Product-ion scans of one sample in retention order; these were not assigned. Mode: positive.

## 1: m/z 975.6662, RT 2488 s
309.2771 / 40
395.7178 / 29
649.5901 / 30
676.5600 / 33
716.7509 / 100
775.6549 / 36
825.6014 / 32
872.7161 / 34
877.8358 / 29
889.5201 / 46
929.2772 / 40
946.2732 / 43
957.5135 / 68
958.2034 / 35

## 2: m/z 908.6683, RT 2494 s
227.2180 / 67
255.2254 / 100
487.4201 / 2
515.5449 / 5
531.4449 / 2
648.6595 / 3
709.6604 / 3
890.7565 / 7
891.8695 / 26

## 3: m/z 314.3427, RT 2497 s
129.1182 / 8
137.1617 / 9
165.0090 / 11
213.2123 / 8
218.1797 / 12
228.8636 / 21
254.0845 / 45
255.2446 / 30
256.2379 / 12
257.3161 / 7
270.1182 / 26
272.3192 / 23
286.2456 / 16
297.3210 / 100

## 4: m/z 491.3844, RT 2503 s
123.0349 / 4
301.2627 / 3
413.5081 / 3
417.2246 / 9
431.3869 / 19
432.9050 / 7
435.3237 / 7
445.4541 / 5
449.4322 / 4
455.3806 / 11
463.5327 / 5
473.4218 / 100
474.2235 / 18
482.7106 / 8

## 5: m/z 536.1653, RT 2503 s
149.0444 / 49
167.0550 / 16
221.0835 / 10
223.0629 / 9
225.0421 / 4
239.0942 / 7
281.0504 / 54
299.0610 / 100
326.9641 / 4
341.0168 / 8
344.9754 / 20
359.0276 / 15
415.0354 / 44
503.1059 / 3

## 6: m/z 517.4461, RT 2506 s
98.0964 / 1
140.1067 / 2
251.1970 / 10
331.2588 / 1
333.2756 / 2
363.3220 / 24
389.3398 / 1
405.3196 / 44
443.3839 / 1
445.3997 / 4
446.3609 / 1
502.4209 / 6
517.4443 / 100

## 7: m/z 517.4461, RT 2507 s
363.3224 / 15
405.3797 / 100
406.4332 / 3
445.4736 / 4
457.4198 / 2
461.4568 / 3
499.4467 / 9
500.3577 / 4
502.5960 / 12

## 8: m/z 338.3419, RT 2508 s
170.1186 / 3
184.2001 / 6
212.2455 / 11
226.2090 / 12
240.2684 / 17
278.3046 / 3
279.1888 / 4
282.3305 / 12
292.3146 / 3
296.2521 / 4
302.3490 / 3
303.3759 / 43
320.3667 / 16
321.3167 / 100

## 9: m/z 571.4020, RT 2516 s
370.4579 / 81
371.3994 / 20
372.3453 / 23
495.4542 / 21
508.7026 / 18
511.3376 / 46
513.4885 / 36
527.5005 / 16
536.4828 / 17
552.8304 / 21
553.6166 / 100
554.4580 / 63
562.9758 / 60
563.6971 / 16

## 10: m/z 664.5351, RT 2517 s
199.1573 / 5
227.1914 / 100
255.2623 / 8
608.4741 / 9
629.6918 / 6
646.6277 / 11
647.5881 / 12

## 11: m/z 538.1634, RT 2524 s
149.0445 / 97
150.0434 / 12
151.0413 / 30
167.0551 / 33
281.0508 / 46
282.0509 / 20
283.0476 / 51
299.0612 / 90
300.0619 / 37
301.0583 / 100
344.9756 / 17
346.9732 / 40
361.0255 / 22
417.0343 / 31

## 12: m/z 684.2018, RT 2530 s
149.0443 / 27
167.0547 / 9
184.0728 / 8
221.0835 / 33
225.0421 / 30
239.0939 / 20
281.0503 / 11
285.0086 / 23
299.0608 / 19
341.0167 / 46
355.0687 / 57
359.0274 / 100
400.9832 / 8
429.0877 / 32

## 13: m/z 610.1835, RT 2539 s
149.0446 / 17
167.0552 / 5
221.0837 / 24
225.0421 / 3
239.0942 / 17
281.0506 / 12
285.0091 / 28
299.0612 / 22
344.9756 / 5
355.0692 / 100
400.9839 / 11
415.0356 / 10
418.9947 / 8
489.0544 / 2

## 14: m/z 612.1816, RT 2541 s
149.0444 / 16
221.0835 / 21
223.0800 / 9
239.0940 / 14
281.0501 / 7
285.0084 / 11
287.0063 / 9
299.0610 / 15
301.0579 / 12
355.0688 / 63
356.0693 / 36
357.0663 / 100
402.9819 / 9
417.0332 / 14

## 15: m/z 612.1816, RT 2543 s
221.1352 / 4
269.1526 / 4
281.1183 / 6
283.1856 / 5
325.3123 / 12
355.0958 / 55
356.1181 / 36
357.1104 / 100
372.2650 / 4
373.1309 / 4
579.1607 / 12
593.5353 / 5
594.5032 / 9
595.3993 / 12

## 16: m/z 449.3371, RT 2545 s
123.1229 / 8
151.1371 / 5
291.2961 / 5
309.3630 / 3
320.8951 / 3
331.4046 / 4
361.3823 / 6
373.4421 / 3
389.4686 / 9
393.3862 / 9
413.4791 / 13
431.4565 / 100
432.3380 / 11
433.1520 / 16

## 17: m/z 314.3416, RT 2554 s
135.1688 / 10
183.2363 / 9
229.0455 / 8
236.9542 / 8
250.2244 / 9
254.1658 / 28
271.1750 / 16
272.1928 / 15
278.2912 / 15
282.2903 / 40
297.1355 / 100
297.9940 / 21
302.1011 / 8
305.3117 / 26

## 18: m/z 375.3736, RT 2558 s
123.1066 / 8
135.1655 / 8
175.2077 / 8
219.1961 / 7
245.2337 / 7
291.2556 / 9
315.2441 / 15
316.2213 / 11
317.3476 / 13
319.3392 / 11
347.3943 / 9
357.3261 / 100
358.3827 / 32
359.1353 / 8

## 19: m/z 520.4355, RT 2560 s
321.2943 / 4
371.2759 / 4
394.4369 / 3
432.3805 / 6
435.3086 / 7
444.2202 / 4
460.3985 / 11
467.3071 / 3
474.8327 / 6
485.4334 / 12
490.9977 / 5
502.5434 / 45
503.4143 / 100
504.3602 / 8

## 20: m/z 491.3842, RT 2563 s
345.3699 / 4
371.2491 / 5
403.3404 / 6
417.4174 / 6
429.3379 / 5
431.4909 / 16
433.4736 / 14
435.5027 / 3
447.4985 / 6
459.3025 / 4
473.4986 / 100
474.4092 / 16
475.2692 / 4
483.0894 / 12

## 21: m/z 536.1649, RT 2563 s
149.0443 / 50
167.0549 / 15
221.0833 / 10
223.0627 / 11
225.0419 / 3
239.0939 / 6
281.0503 / 54
299.0608 / 100
326.9644 / 4
341.0166 / 7
344.9751 / 20
359.0273 / 16
415.0351 / 45
503.1057 / 3

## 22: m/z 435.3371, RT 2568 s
127.1365 / 7
128.0930 / 8
276.2657 / 18
277.1967 / 6
290.2143 / 9
291.2383 / 17
309.3793 / 10
320.9783 / 14
322.9559 / 40
324.9408 / 14
375.3261 / 9
377.4596 / 39
399.4878 / 11
417.3556 / 100

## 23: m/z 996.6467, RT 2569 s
430.2853 / 23
597.5065 / 19
727.0315 / 25
734.6984 / 28
835.9579 / 20
846.7164 / 27
855.8413 / 19
878.5681 / 22
884.9053 / 21
911.7744 / 100
912.7225 / 19
936.8594 / 34
953.7223 / 26
978.9138 / 91

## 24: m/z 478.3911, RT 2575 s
97.1011 / 51
105.0543 / 31
108.9889 / 33
109.1006 / 73
115.0795 / 27
121.1004 / 39
210.1479 / 84
229.7438 / 36
239.1194 / 34
260.7884 / 36
383.1848 / 37
391.2449 / 38
460.4277 / 100

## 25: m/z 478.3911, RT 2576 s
308.3325 / 15
351.1057 / 5
397.2893 / 4
401.3733 / 15
419.3553 / 12
420.4186 / 11
422.3582 / 5
433.3317 / 100
435.3064 / 4
442.2885 / 6
443.3353 / 16
459.5283 / 19
460.4445 / 82
461.4429 / 43

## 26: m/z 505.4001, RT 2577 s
283.2217 / 10
407.4161 / 21
408.3749 / 10
417.3057 / 11
428.4329 / 9
431.4159 / 7
443.2255 / 11
445.3770 / 22
449.2764 / 37
469.5615 / 7
470.3538 / 8
487.4908 / 100
488.4115 / 19
496.9742 / 15

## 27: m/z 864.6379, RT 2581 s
227.1590 / 74
255.2034 / 100
255.8479 / 3
463.2693 / 12
487.4340 / 3
509.2686 / 33
777.7599 / 2
805.5278 / 3
846.8047 / 8
847.7390 / 42

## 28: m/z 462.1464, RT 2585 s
443.4514 / 6
445.0996 / 100
445.9436 / 4

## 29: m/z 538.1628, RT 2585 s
149.0443 / 87
151.0410 / 24
167.0547 / 32
281.0502 / 39
282.0501 / 19
283.0471 / 49
299.0607 / 78
300.0609 / 38
301.0578 / 100
344.9742 / 15
345.9748 / 14
346.9727 / 41
361.0244 / 18
417.0333 / 30

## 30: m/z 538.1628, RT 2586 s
281.1210 / 9
282.0784 / 5
283.0937 / 10
504.1750 / 3
505.2213 / 36
519.6141 / 3
520.6238 / 12
521.2450 / 100

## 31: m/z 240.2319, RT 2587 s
100.1047 / 32
133.1092 / 2
136.1624 / 3
164.1632 / 13
169.1579 / 3
180.1902 / 9
181.2029 / 100
182.2042 / 5
198.1647 / 4
204.1805 / 3
206.0784 / 5
212.1510 / 2
222.1837 / 19
223.2239 / 15

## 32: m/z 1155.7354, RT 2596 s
747.7230 / 21
779.1923 / 23
801.7091 / 27
805.7869 / 43
822.6898 / 27
844.4310 / 48
877.8689 / 30
1011.9998 / 52
1067.8770 / 27
1070.7649 / 100
1083.6578 / 26
1120.5393 / 23
1123.3993 / 41
1137.9669 / 21

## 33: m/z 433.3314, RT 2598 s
85.0898 / 20
99.1252 / 11
127.1024 / 43
141.0908 / 47
149.0169 / 13
195.1535 / 4
275.1315 / 100
289.1069 / 94
293.2085 / 18
307.2194 / 17
320.9889 / 17
322.9788 / 13
415.4373 / 8
416.3568 / 5

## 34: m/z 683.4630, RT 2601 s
341.1295 / 17
355.1519 / 24
367.1914 / 21
429.0793 / 94
552.7980 / 76
559.7064 / 16
563.5136 / 25
623.6005 / 44
624.5350 / 28
625.5463 / 36
649.4023 / 16
654.0311 / 16
665.6958 / 100
666.6549 / 22

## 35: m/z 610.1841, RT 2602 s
149.0445 / 48
167.0550 / 16
221.0836 / 48
225.0421 / 9
239.0942 / 35
266.9985 / 10
281.0505 / 28
285.0090 / 100
299.0610 / 51
344.9755 / 17
355.0689 / 87
400.9838 / 26
415.0360 / 7
418.9944 / 19

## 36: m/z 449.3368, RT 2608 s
109.1106 / 5
137.1366 / 5
141.1286 / 5
291.1645 / 5
308.1231 / 5
309.2301 / 6
389.3700 / 7
391.3449 / 17
392.2693 / 5
403.4392 / 5
413.3912 / 9
431.4254 / 100
432.4710 / 8
433.1978 / 7

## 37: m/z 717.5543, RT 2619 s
184.0669 / 100
341.1153 / 2
641.4404 / 2
643.4388 / 2
657.5634 / 4
659.6261 / 5
681.5602 / 3
699.0769 / 4
699.7061 / 29
700.6073 / 10

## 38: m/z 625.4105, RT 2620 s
251.1710 / 10
341.2080 / 8
387.3268 / 3
411.4658 / 10
503.5113 / 6
515.4042 / 30
517.4892 / 35
533.4313 / 45
565.5731 / 3
567.4890 / 3
568.6944 / 3
569.4523 / 14
607.4949 / 100
608.3856 / 4

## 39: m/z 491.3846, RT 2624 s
109.0545 / 3
123.0943 / 5
237.0881 / 3
403.2209 / 10
417.3419 / 8
431.4243 / 28
433.4415 / 16
434.5221 / 4
446.8021 / 4
449.2466 / 3
455.3836 / 9
473.4607 / 100
474.3247 / 14
482.9281 / 10

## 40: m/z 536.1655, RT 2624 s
149.0444 / 49
167.0549 / 16
221.0835 / 10
223.0628 / 10
225.0420 / 3
239.0941 / 7
281.0503 / 54
299.0609 / 100
326.9641 / 4
341.0167 / 8
344.9752 / 20
359.0275 / 17
415.0352 / 46
503.1051 / 3

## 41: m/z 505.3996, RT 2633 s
281.1406 / 7
282.1268 / 6
283.0757 / 5
343.2132 / 5
417.2736 / 12
420.2776 / 5
431.1996 / 8
445.2946 / 21
449.3638 / 12
475.5194 / 5
487.4367 / 100
488.3114 / 23
489.2043 / 6
497.2646 / 17

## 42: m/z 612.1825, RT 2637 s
149.0444 / 66
221.0835 / 59
223.0798 / 25
239.0941 / 35
285.0088 / 76
286.0088 / 39
287.0060 / 67
299.0608 / 42
301.0578 / 36
355.0688 / 61
356.0695 / 34
357.0663 / 100
402.9810 / 32
420.9917 / 25

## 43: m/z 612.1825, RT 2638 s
221.0919 / 3
223.0628 / 3
281.0347 / 6
283.1582 / 4
355.1124 / 64
356.1333 / 33
357.1195 / 100
371.1984 / 5
373.1955 / 7
579.2006 / 10
593.5003 / 3
594.5472 / 7
595.3259 / 13

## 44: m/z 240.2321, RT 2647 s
100.0849 / 27
114.0973 / 4
141.1495 / 7
169.1939 / 3
180.0892 / 9
181.1801 / 100
181.8431 / 16
194.2327 / 4
206.2108 / 2
223.2679 / 15

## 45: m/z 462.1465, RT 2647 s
106.8859 / 19
109.1005 / 20
123.0797 / 25
137.0930 / 16
149.0260 / 16
176.1004 / 18
184.1673 / 31
202.1525 / 17
257.2561 / 14
341.0146 / 34
348.1978 / 16
359.0290 / 100

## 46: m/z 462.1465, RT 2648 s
427.3364 / 3
443.4372 / 7
445.2154 / 100

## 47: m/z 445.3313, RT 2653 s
132.1378 / 100
149.0226 / 3
149.0445 / 3
314.3406 / 34
341.0171 / 4
359.0273 / 10
389.2228 / 5

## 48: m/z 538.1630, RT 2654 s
149.0445 / 89
151.0411 / 24
167.0551 / 29
281.0506 / 42
282.0513 / 17
283.0478 / 50
299.0611 / 77
300.0613 / 37
301.0584 / 100
344.9745 / 16
345.9753 / 14
346.9731 / 44
361.0248 / 18
417.0338 / 23

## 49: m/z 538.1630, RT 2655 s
281.0746 / 9
282.0948 / 3
283.0748 / 8
505.2029 / 37
519.5571 / 3
521.1561 / 100
521.8932 / 4

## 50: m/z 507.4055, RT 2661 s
183.1901 / 4
225.0540 / 5
253.1576 / 5
357.1558 / 4
419.3808 / 10
433.4709 / 6
446.8669 / 5
447.5117 / 11
448.5077 / 7
449.3053 / 5
461.5225 / 5
471.5649 / 9
489.4815 / 100
490.5151 / 14

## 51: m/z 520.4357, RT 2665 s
263.2822 / 4
418.4508 / 5
432.5132 / 7
435.2003 / 5
445.4408 / 6
460.1734 / 10
461.2128 / 4
462.2969 / 7
474.5319 / 4
484.5513 / 8
485.4006 / 10
492.5502 / 5
502.4604 / 81
503.4879 / 100

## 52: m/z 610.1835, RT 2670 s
149.0443 / 16
167.0548 / 5
221.0834 / 24
225.0417 / 3
239.0939 / 16
266.9980 / 2
281.0503 / 11
285.0086 / 27
299.0608 / 20
344.9753 / 5
355.0686 / 100
400.9834 / 9
415.0351 / 11
418.9936 / 8

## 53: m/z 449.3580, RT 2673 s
85.1136 / 18
86.0304 / 9
141.1033 / 55
142.1174 / 39
143.1417 / 11
289.0981 / 19
290.1533 / 39
291.1999 / 36
307.2407 / 16
308.2414 / 48
309.2168 / 60
413.4093 / 9
431.4365 / 100
433.1913 / 11

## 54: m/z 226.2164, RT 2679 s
100.1303 / 19
123.1304 / 4
138.1329 / 4
150.1416 / 29
155.1304 / 3
166.1522 / 51
167.1498 / 100
169.1198 / 5
170.1367 / 3
180.2205 / 6
192.2020 / 3
194.2266 / 5
208.1412 / 27
209.2236 / 17

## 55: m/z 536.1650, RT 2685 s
149.0445 / 48
167.0551 / 17
221.0838 / 9
223.0630 / 9
225.0422 / 3
239.0943 / 7
281.0506 / 55
299.0612 / 100
326.9646 / 4
341.0170 / 8
344.9756 / 21
359.0277 / 16
415.0356 / 46
503.1062 / 3

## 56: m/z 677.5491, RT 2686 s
124.9995 / 6
184.0728 / 100
185.0764 / 29
186.0771 / 12

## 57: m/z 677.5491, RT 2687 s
184.0114 / 100
185.0421 / 36
186.0429 / 17
555.4605 / 6
621.5698 / 4
659.5820 / 24
660.5208 / 2

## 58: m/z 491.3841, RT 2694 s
249.2903 / 4
335.2383 / 5
363.4153 / 4
403.2593 / 9
407.3460 / 4
431.5242 / 18
433.4418 / 10
435.4608 / 6
455.4188 / 6
459.5273 / 5
472.5064 / 4
473.5024 / 100
474.5140 / 22
483.1513 / 13

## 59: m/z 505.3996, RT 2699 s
283.1067 / 46
381.3822 / 43
401.3801 / 26
416.1854 / 29
431.8832 / 38
445.4196 / 29
447.4827 / 61
449.3478 / 35
469.4744 / 69
473.4584 / 40
483.9510 / 27
488.5222 / 49
489.2456 / 26
497.0072 / 100

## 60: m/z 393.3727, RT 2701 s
95.0854 / 67
97.1010 / 45
109.1009 / 100
111.1166 / 46
113.0595 / 23
123.1165 / 95
137.1320 / 100
151.1476 / 45
165.1269 / 26
165.1632 / 33
179.1787 / 30
183.1373 / 59
375.3609 / 41
393.3760 / 53

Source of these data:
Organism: Homo sapiens
Mass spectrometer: LTQ Orbitrap Velos
Time: 12 h
Treatment: mock infection (control)
Method: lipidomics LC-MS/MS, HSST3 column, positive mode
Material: primary lung fibroblasts
Project: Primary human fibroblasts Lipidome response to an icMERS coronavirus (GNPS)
